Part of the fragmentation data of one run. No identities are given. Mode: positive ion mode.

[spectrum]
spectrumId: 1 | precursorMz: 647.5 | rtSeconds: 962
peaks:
277.1 : 100
535.4 : 38
321.3 : 27
603.6 : 22
559.4 : 20
233.2 : 17
309.3 : 16
491.3 : 14
303.3 : 14
343.4 : 14
265.2 : 13
299.2 : 12
279.3 : 10
235.2 : 10
515.5 : 9
255.2 : 9
221.1 : 8
387.3 : 7
219.0 : 7
259.3 : 6
323.1 : 6
305.3 : 5

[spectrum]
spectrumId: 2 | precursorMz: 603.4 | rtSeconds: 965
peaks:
491.4 : 100
277.2 : 99
321.2 : 54
515.4 : 30
559.5 : 27
403.4 : 18
299.2 : 17
233.3 : 16
303.3 : 15
279.2 : 13
385.3 : 11
447.3 : 10
255.1 : 10
353.2 : 9
265.3 : 9
221.1 : 9
309.2 : 8
409.1 : 8
235.3 : 7
175.1 : 6
305.3 : 6
359.4 : 6

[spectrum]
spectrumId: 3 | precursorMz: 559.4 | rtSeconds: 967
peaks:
277.2 : 100
447.4 : 91
321.2 : 22
235.1 : 17
359.3 : 16
255.1 : 14
471.4 : 12
515.4 : 11
233.2 : 11
177.1 : 10
403.4 : 8
209.1 : 7
221.1 : 7
303.3 : 6
265.2 : 5
253.0 : 5
279.2 : 5
365.2 : 4
191.1 : 4
323.1 : 4
299.4 : 4
164.9 : 3

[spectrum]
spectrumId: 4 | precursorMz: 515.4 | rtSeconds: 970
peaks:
403.3 : 100
321.3 : 25
277.2 : 23
315.2 : 10
209.1 : 10
233.2 : 8
177.1 : 7
359.3 : 6
427.4 : 5
471.3 : 4
303.3 : 4
279.2 : 3
211.2 : 3
191.0 : 3
165.0 : 3
221.2 : 3
297.1 : 3
409.2 : 3
235.1 : 2
265.2 : 2

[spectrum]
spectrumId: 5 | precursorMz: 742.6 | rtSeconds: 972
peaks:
675.5 : 100
657.5 : 82
449.4 : 15
639.5 : 13
461.4 : 7
689.6 : 3
621.6 : 3
707.5 : 3
407.4 : 2

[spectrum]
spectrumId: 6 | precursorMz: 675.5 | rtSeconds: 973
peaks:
657.5 : 100
639.6 : 30
449.4 : 12
621.6 : 10
461.4 : 9
515.5 : 6
405.4 : 4
265.1 : 4
387.3 : 3

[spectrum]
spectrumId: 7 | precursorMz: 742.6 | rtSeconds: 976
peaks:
675.5 : 100
657.5 : 82
449.4 : 19
639.5 : 14
461.4 : 7
689.6 : 3
621.5 : 3
707.4 : 2
531.3 : 2
407.4 : 2

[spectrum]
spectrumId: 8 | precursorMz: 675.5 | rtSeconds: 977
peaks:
657.5 : 100
639.6 : 30
449.4 : 14
621.6 : 8
515.4 : 7
461.5 : 7
265.2 : 4
603.5 : 4
405.4 : 3
447.4 : 3
497.3 : 2
431.3 : 2

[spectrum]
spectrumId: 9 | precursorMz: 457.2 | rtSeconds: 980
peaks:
215.1 : 100
157.1 : 76
275.1 : 66
337.3 : 55
397.2 : 46
217.0 : 36
233.1 : 28
335.2 : 21
187.1 : 17
142.0 : 14
415.3 : 14
175.1 : 13
293.1 : 13
279.1 : 10
173.1 : 10
197.1 : 9
257.2 : 8
145.0 : 6
339.3 : 6
163.0 : 6
140.9 : 5
319.3 : 4

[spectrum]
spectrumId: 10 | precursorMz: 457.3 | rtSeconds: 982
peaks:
215.1 : 100
157.1 : 86
275.2 : 77
337.3 : 55
397.3 : 45
216.9 : 37
335.2 : 25
175.0 : 21
233.1 : 21
187.0 : 19
197.2 : 16
415.2 : 15
141.9 : 13
293.1 : 13
279.1 : 10
355.3 : 8
173.0 : 7
162.9 : 6
141.0 : 6
257.2 : 5
145.1 : 5
319.3 : 5

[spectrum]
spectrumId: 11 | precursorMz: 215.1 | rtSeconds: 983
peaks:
187.1 : 100
173.1 : 84
145.0 : 42
197.0 : 42
159.1 : 20
157.0 : 13
131.0 : 10
171.0 : 9
200.0 : 9
155.0 : 6
185.3 : 5
143.0 : 4
147.2 : 3
169.0 : 2
119.1 : 2
122.8 : 2

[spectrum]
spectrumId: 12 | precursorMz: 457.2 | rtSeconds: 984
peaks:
215.1 : 100
157.0 : 74
275.1 : 68
337.2 : 49
397.3 : 43
217.0 : 35
233.2 : 23
335.2 : 21
187.0 : 17
293.2 : 16
175.0 : 13
415.3 : 11
142.0 : 11
173.1 : 9
162.8 : 8
197.1 : 8
279.1 : 7
141.0 : 6
257.2 : 6
355.2 : 5
319.2 : 4
171.1 : 3

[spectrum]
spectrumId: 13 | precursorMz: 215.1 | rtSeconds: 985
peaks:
173.1 : 100
187.0 : 97
197.1 : 74
145.0 : 60
159.0 : 25
155.1 : 16
131.1 : 16
157.0 : 15
171.1 : 12
143.0 : 9
169.1 : 5
182.1 : 5
119.2 : 4
185.1 : 3

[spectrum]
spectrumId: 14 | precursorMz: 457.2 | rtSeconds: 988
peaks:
215.1 : 100
157.1 : 80
275.1 : 63
337.2 : 45
397.2 : 41
217.0 : 34
233.1 : 25
335.2 : 23
175.1 : 19
187.0 : 16
293.1 : 13
197.1 : 13
415.3 : 10
142.0 : 10
279.1 : 10
257.2 : 7
173.1 : 6
339.3 : 5
163.0 : 5
141.0 : 4
277.2 : 4
145.1 : 3

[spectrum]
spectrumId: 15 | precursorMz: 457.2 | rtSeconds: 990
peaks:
215.1 : 100
157.1 : 85
275.2 : 73
337.3 : 45
397.2 : 43
217.0 : 33
187.1 : 19
233.1 : 18
335.2 : 18
175.0 : 17
293.2 : 14
197.2 : 11
142.1 : 11
415.3 : 10
279.1 : 9
141.0 : 8
257.1 : 8
172.9 : 7
162.9 : 6
145.0 : 4
171.1 : 3
319.1 : 3

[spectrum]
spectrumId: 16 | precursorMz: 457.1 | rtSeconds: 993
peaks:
215.1 : 100
157.0 : 77
275.2 : 61
397.2 : 55
337.3 : 54
217.1 : 31
233.1 : 20
187.1 : 15
335.1 : 14
415.2 : 13
142.0 : 12
175.1 : 12
197.1 : 12
172.9 : 12
293.2 : 11
279.0 : 9
257.1 : 7
355.4 : 6
319.4 : 5
163.0 : 5
339.2 : 4
145.0 : 3

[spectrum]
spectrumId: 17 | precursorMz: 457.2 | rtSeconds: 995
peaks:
215.1 : 100
157.0 : 69
275.2 : 63
337.2 : 47
216.9 : 38
397.2 : 27
175.0 : 20
335.2 : 19
187.1 : 19
233.2 : 19
415.2 : 13
293.2 : 11
142.0 : 11
197.2 : 8
279.1 : 8
163.0 : 8
339.3 : 8
173.1 : 7
257.1 : 7
355.3 : 6
141.0 : 4
319.1 : 4

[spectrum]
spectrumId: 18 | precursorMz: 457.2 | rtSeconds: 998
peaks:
215.1 : 100
157.0 : 80
275.2 : 69
337.3 : 48
397.2 : 42
217.0 : 36
233.2 : 22
335.2 : 20
187.1 : 18
175.0 : 17
142.0 : 15
293.2 : 12
415.2 : 11
197.1 : 11
279.1 : 9
173.1 : 7
162.9 : 7
257.1 : 7
339.2 : 6
141.0 : 6
355.2 : 6
319.3 : 5

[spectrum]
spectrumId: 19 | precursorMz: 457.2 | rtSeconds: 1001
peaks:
215.2 : 100
157.0 : 85
275.2 : 73
337.3 : 51
397.3 : 45
217.0 : 33
335.2 : 22
415.2 : 18
233.2 : 18
175.1 : 18
187.1 : 17
142.0 : 15
293.2 : 15
197.1 : 14
279.1 : 9
173.1 : 8
145.1 : 6
257.1 : 6
339.1 : 5
355.2 : 5
162.9 : 5
141.0 : 4

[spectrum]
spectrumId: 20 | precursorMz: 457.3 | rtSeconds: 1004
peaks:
215.1 : 100
157.1 : 75
275.2 : 66
337.3 : 51
397.2 : 40
216.9 : 34
335.1 : 22
187.1 : 19
233.1 : 17
293.1 : 17
175.1 : 15
197.1 : 12
415.2 : 11
142.0 : 11
279.1 : 8
173.0 : 6
163.0 : 6
141.0 : 5
257.2 : 5
355.2 : 5
235.1 : 4
339.2 : 4

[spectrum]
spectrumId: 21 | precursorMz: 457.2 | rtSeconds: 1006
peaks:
215.1 : 100
157.0 : 80
275.2 : 73
337.2 : 55
397.3 : 44
217.0 : 39
233.2 : 28
335.2 : 22
175.1 : 21
293.2 : 17
187.2 : 17
142.0 : 12
279.2 : 11
197.1 : 11
415.3 : 10
173.0 : 10
171.0 : 8
140.9 : 6
145.1 : 6
257.2 : 5
355.2 : 5
162.9 : 4

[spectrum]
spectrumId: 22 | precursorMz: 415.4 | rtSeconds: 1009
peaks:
133.0 : 100
177.0 : 99
327.3 : 70
371.4 : 65
221.1 : 55
309.1 : 41
265.2 : 27
397.3 : 19
283.2 : 13
353.1 : 10
239.2 : 10
223.2 : 8
175.1 : 7
131.0 : 6
219.0 : 4
179.1 : 3

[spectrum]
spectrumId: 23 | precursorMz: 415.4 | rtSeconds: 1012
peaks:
177.0 : 100
133.0 : 90
327.3 : 59
371.3 : 57
221.0 : 47
265.2 : 28
309.2 : 24
397.4 : 15
283.2 : 14
353.3 : 8
223.1 : 7
239.2 : 6
131.0 : 5
175.0 : 4
219.0 : 3
195.1 : 3
267.0 : 2

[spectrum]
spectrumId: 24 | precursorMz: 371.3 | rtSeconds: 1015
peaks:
133.0 : 100
177.0 : 99
283.3 : 52
327.3 : 47
221.1 : 35
265.2 : 34
353.3 : 20
309.1 : 9
239.2 : 9
175.1 : 2

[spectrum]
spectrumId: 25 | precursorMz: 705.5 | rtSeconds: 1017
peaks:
291.3 : 100
579.4 : 39
661.5 : 37
335.3 : 31
309.3 : 23
529.4 : 22
247.3 : 19
617.6 : 16
235.2 : 16
573.5 : 12
299.1 : 10
397.3 : 9
317.3 : 9
353.1 : 9
343.1 : 8
491.4 : 8
359.4 : 8
255.2 : 7
263.0 : 7
279.2 : 7
441.4 : 6
323.2 : 6

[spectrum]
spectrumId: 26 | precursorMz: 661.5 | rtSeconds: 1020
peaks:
291.3 : 100
335.2 : 28
535.4 : 26
617.5 : 23
573.5 : 16
343.5 : 14
279.2 : 13
247.2 : 12
265.1 : 10
261.1 : 10
299.2 : 9
317.4 : 9
529.4 : 9
235.1 : 9
253.2 : 7
491.6 : 6
379.1 : 6
221.1 : 6
309.2 : 6
273.2 : 5
323.0 : 5
255.2 : 5

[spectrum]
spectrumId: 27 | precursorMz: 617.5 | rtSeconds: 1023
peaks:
291.3 : 100
335.3 : 55
491.3 : 39
529.4 : 34
247.3 : 33
573.5 : 26
299.3 : 21
235.2 : 16
279.2 : 12
265.2 : 12
289.3 : 11
317.3 : 10
403.4 : 9
221.0 : 8
305.2 : 8
309.3 : 8
255.2 : 6
217.2 : 6
447.3 : 6
359.3 : 6
193.0 : 6
599.3 : 6

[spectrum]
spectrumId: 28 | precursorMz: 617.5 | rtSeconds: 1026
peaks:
291.3 : 100
491.4 : 51
335.3 : 41
573.5 : 36
529.5 : 35
247.2 : 30
299.2 : 19
279.2 : 16
317.2 : 14
235.1 : 12
309.3 : 12
403.4 : 10
289.3 : 10
447.4 : 10
221.0 : 9
217.1 : 9
485.4 : 9
265.2 : 9
423.3 : 9
209.0 : 8
305.2 : 8
177.1 : 8

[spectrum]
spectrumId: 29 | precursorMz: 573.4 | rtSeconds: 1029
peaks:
291.3 : 100
447.3 : 49
335.3 : 24
485.5 : 20
529.5 : 12
255.1 : 11
359.3 : 10
247.2 : 10
235.1 : 10
221.1 : 8
317.2 : 7
177.0 : 7
279.1 : 5
209.2 : 4
309.2 : 4
323.1 : 4
191.1 : 4
403.3 : 4
265.1 : 3
175.0 : 3
193.0 : 3
253.2 : 3

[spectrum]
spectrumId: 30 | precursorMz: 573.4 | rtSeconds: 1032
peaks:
291.3 : 100
447.3 : 58
335.2 : 23
485.4 : 16
529.4 : 16
247.2 : 15
235.1 : 15
255.2 : 10
359.3 : 10
176.9 : 10
317.3 : 9
209.1 : 7
403.4 : 7
265.2 : 6
378.9 : 6
279.1 : 6
221.1 : 6
289.3 : 6
323.1 : 5
273.3 : 4
191.1 : 4
193.1 : 4

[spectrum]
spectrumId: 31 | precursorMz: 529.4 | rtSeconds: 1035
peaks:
403.3 : 100
291.3 : 51
335.3 : 46
247.2 : 16
209.1 : 13
177.1 : 12
485.4 : 12
315.2 : 11
441.3 : 10
317.3 : 9
359.3 : 8
279.2 : 7
235.2 : 6
165.0 : 6
221.1 : 5
191.0 : 5
297.2 : 4
211.1 : 4
265.2 : 4
253.2 : 3
299.3 : 3
271.2 : 3

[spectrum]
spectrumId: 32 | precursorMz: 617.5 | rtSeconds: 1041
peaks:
491.4 : 100
291.2 : 94
335.3 : 38
247.2 : 28
299.2 : 26
573.5 : 25
529.5 : 25
403.3 : 15
279.1 : 14
235.1 : 12
447.4 : 10
317.4 : 9
359.3 : 9
309.3 : 8
255.1 : 7
297.1 : 7
209.1 : 6
191.1 : 6
221.1 : 6
485.4 : 6
289.3 : 6
353.3 : 6

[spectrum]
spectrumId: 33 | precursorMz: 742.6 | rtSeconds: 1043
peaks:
657.5 : 100
675.5 : 91
449.4 : 25
639.5 : 18
461.4 : 12
621.5 : 4
689.5 : 3
407.3 : 3
531.5 : 2
693.6 : 2
349.3 : 2
429.5 : 2
443.4 : 2
447.3 : 2

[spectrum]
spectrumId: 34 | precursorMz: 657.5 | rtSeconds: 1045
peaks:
639.6 : 100
621.5 : 37
497.4 : 12
449.4 : 11
603.5 : 11
595.7 : 9
469.4 : 8
487.5 : 7
577.6 : 7
425.4 : 6
443.5 : 6
265.3 : 6
451.5 : 5
613.7 : 5
515.5 : 5
479.5 : 5
387.3 : 3
313.3 : 3
433.4 : 3
513.4 : 3
331.3 : 3
389.5 : 3

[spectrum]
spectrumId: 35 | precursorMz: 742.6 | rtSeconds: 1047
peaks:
657.6 : 100
675.5 : 97
449.4 : 27
639.5 : 18
461.4 : 12
621.5 : 4
693.6 : 4
531.2 : 3
689.6 : 3
349.3 : 2
407.3 : 2
447.3 : 2

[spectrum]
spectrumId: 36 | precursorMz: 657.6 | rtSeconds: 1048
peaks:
639.5 : 100
621.5 : 37
497.4 : 13
449.3 : 12
603.4 : 10
387.4 : 9
469.4 : 9
595.6 : 8
443.4 : 7
515.5 : 7
479.5 : 7
429.5 : 6
265.1 : 6
487.5 : 6
389.5 : 6
451.4 : 5
331.3 : 5
461.5 : 4
453.5 : 4
425.4 : 4
577.6 : 3
613.5 : 3

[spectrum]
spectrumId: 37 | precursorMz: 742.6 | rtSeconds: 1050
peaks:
657.5 : 100
675.5 : 89
449.3 : 22
639.5 : 18
461.4 : 12
621.6 : 3
531.3 : 3
407.4 : 3
689.6 : 3
693.5 : 3
447.4 : 2
724.5 : 2

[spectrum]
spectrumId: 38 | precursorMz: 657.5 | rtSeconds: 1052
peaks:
639.5 : 100
621.6 : 33
497.5 : 13
443.4 : 10
449.4 : 9
613.6 : 9
487.4 : 8
429.3 : 8
603.7 : 8
265.2 : 7
451.5 : 6
469.5 : 6
595.7 : 6
331.3 : 5
479.5 : 5
405.3 : 5
263.1 : 4
513.5 : 4
411.5 : 3
547.5 : 3
461.3 : 3
319.5 : 3

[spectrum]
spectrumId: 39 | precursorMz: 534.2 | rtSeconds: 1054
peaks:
395.1 : 100
377.2 : 51
335.2 : 20
457.3 : 14
293.1 : 6
233.2 : 5
517.0 : 4
215.1 : 3
516.4 : 3
175.0 : 2

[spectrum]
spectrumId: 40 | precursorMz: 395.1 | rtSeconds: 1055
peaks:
377.2 : 100
335.2 : 27
233.1 : 12
293.1 : 5
215.2 : 4
175.1 : 3
251.1 : 3

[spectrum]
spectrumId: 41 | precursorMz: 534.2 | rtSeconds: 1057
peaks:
395.2 : 100
377.2 : 54
457.2 : 40
335.2 : 24
516.6 : 7
233.1 : 6
293.0 : 5
175.0 : 3
317.2 : 3
439.2 : 3
517.4 : 2
215.2 : 2
415.0 : 2

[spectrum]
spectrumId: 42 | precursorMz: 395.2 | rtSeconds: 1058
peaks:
377.1 : 100
335.2 : 36
233.2 : 13
175.1 : 7
293.1 : 6
215.2 : 3
317.1 : 2

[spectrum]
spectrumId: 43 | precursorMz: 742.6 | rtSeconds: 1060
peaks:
657.5 : 100
675.5 : 96
449.4 : 23
639.6 : 16
461.4 : 9
621.6 : 3
707.2 : 3
689.5 : 3
407.4 : 2
531.4 : 2
349.2 : 2
693.5 : 2
429.4 : 2

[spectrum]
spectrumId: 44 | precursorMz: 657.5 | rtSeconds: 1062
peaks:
639.5 : 100
621.5 : 50
497.5 : 12
449.3 : 12
603.4 : 11
595.5 : 10
487.5 : 9
453.4 : 9
469.4 : 8
479.5 : 8
443.5 : 7
515.5 : 7
389.5 : 7
387.3 : 6
451.3 : 6
613.6 : 5
265.1 : 5
577.5 : 5
425.4 : 5
431.3 : 4
429.5 : 4
405.4 : 4

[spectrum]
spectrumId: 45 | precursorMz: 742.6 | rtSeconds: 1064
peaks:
657.5 : 100
675.5 : 93
449.4 : 24
639.6 : 15
461.4 : 11
621.5 : 4
693.6 : 3
531.4 : 3
689.5 : 3
349.3 : 2
407.4 : 2

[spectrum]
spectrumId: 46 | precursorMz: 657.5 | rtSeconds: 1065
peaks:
639.6 : 100
621.6 : 41
449.4 : 13
497.5 : 10
603.6 : 10
595.6 : 8
613.7 : 8
425.4 : 7
451.5 : 6
515.5 : 6
265.2 : 5
469.5 : 5
387.3 : 5
443.5 : 5
389.4 : 4
479.4 : 4
487.5 : 4
429.4 : 3
495.5 : 3
327.4 : 3
555.5 : 3
247.3 : 3

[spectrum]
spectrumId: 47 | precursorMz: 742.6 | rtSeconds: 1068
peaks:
675.5 : 100
657.5 : 99
449.4 : 27
639.5 : 17
461.5 : 11
621.5 : 4
689.4 : 4
407.4 : 3
693.5 : 3
531.3 : 3

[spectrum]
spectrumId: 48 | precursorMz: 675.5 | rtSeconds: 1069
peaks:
657.5 : 100
639.5 : 22
461.4 : 14
621.6 : 7
449.4 : 6
515.4 : 5
497.6 : 4
265.1 : 3
405.4 : 3
349.3 : 2
469.5 : 2
603.5 : 2
407.5 : 2
531.5 : 2

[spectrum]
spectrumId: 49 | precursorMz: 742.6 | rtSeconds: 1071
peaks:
675.5 : 100
657.5 : 96
449.3 : 22
639.5 : 16
461.4 : 10
621.6 : 3
407.3 : 3
689.6 : 3
531.3 : 2
693.6 : 2
349.3 : 2

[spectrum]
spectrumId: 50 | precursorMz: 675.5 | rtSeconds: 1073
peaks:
657.5 : 100
639.5 : 22
621.6 : 11
449.4 : 10
461.3 : 10
515.4 : 9
405.3 : 4
265.2 : 4
331.4 : 3
603.7 : 3
479.5 : 2
487.6 : 2

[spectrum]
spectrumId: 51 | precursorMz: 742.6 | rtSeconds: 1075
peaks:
675.5 : 100
657.5 : 98
449.4 : 23
639.5 : 17
461.4 : 10
621.7 : 3
531.4 : 3
689.6 : 3
693.6 : 2

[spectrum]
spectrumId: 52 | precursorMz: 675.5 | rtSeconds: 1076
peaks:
657.5 : 100
639.5 : 27
449.4 : 12
461.4 : 11
515.5 : 9
621.5 : 7
405.5 : 4
603.5 : 3
265.2 : 3
387.4 : 3
497.5 : 2
331.3 : 2

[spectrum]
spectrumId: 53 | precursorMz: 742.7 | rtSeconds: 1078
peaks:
675.5 : 100
657.5 : 96
449.4 : 21
639.6 : 18
461.4 : 9
689.4 : 4
621.6 : 4
693.6 : 3
349.3 : 2
531.4 : 2
407.4 : 2
707.6 : 2
447.5 : 2

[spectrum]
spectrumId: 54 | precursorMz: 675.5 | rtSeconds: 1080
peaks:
657.6 : 100
639.5 : 24
449.4 : 15
461.3 : 13
621.5 : 12
515.4 : 5
265.2 : 4
487.5 : 4
405.4 : 3
331.3 : 3
247.1 : 2
497.5 : 2
447.5 : 2

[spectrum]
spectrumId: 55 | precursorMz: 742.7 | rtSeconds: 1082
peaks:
675.5 : 100
657.5 : 97
449.4 : 23
639.5 : 17
461.5 : 10
349.2 : 3
531.3 : 3
693.6 : 3
689.5 : 3
621.6 : 2

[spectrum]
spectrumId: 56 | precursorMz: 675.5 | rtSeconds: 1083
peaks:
657.6 : 100
639.5 : 33
461.4 : 15
449.4 : 12
515.5 : 8
621.6 : 7
265.2 : 6
405.3 : 4
447.4 : 3
603.7 : 3
431.4 : 3
487.4 : 2

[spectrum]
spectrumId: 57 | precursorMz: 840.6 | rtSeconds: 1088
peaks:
551.6 : 100
537.6 : 48
549.7 : 25
563.7 : 13
523.6 : 12
565.7 : 10
567.6 : 6
577.7 : 3
579.7 : 3
535.6 : 2

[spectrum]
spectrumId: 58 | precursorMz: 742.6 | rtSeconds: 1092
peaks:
675.5 : 100
657.5 : 93
449.3 : 20
639.6 : 17
461.5 : 11
621.5 : 4
689.5 : 3
707.3 : 3
693.5 : 2
429.4 : 2
349.3 : 2

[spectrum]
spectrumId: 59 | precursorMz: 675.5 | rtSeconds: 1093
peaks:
657.5 : 100
639.6 : 40
461.5 : 15
621.5 : 14
515.5 : 13
449.3 : 10
405.3 : 7
265.3 : 5
497.4 : 5
387.5 : 4
603.8 : 3
447.2 : 3
513.5 : 2
487.5 : 2

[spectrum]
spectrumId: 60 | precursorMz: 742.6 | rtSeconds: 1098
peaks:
675.5 : 100
657.5 : 89
449.3 : 19
639.5 : 17
461.5 : 8
407.4 : 3
689.6 : 3
693.5 : 2
621.6 : 2
349.3 : 2

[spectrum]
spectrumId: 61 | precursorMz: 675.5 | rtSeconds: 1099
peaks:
657.6 : 100
639.6 : 28
461.4 : 13
621.6 : 11
515.5 : 7
405.4 : 5
449.4 : 4
265.2 : 4
387.5 : 3
479.3 : 2

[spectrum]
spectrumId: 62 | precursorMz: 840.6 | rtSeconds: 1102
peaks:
551.6 : 100
537.6 : 51
549.7 : 26
563.6 : 14
565.6 : 11
523.6 : 9
567.6 : 5
535.6 : 5
577.6 : 4
579.6 : 3
313.3 : 2

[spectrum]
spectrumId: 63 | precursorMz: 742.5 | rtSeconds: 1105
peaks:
675.5 : 100
657.5 : 86
449.3 : 18
639.6 : 14
461.4 : 8
689.5 : 3
621.7 : 2
407.4 : 2

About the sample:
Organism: Celastrus orbiculatus
Instrument: Thermo LTQ
Project: 20200424 Celastrace orbiculatus CBNU
MassIVE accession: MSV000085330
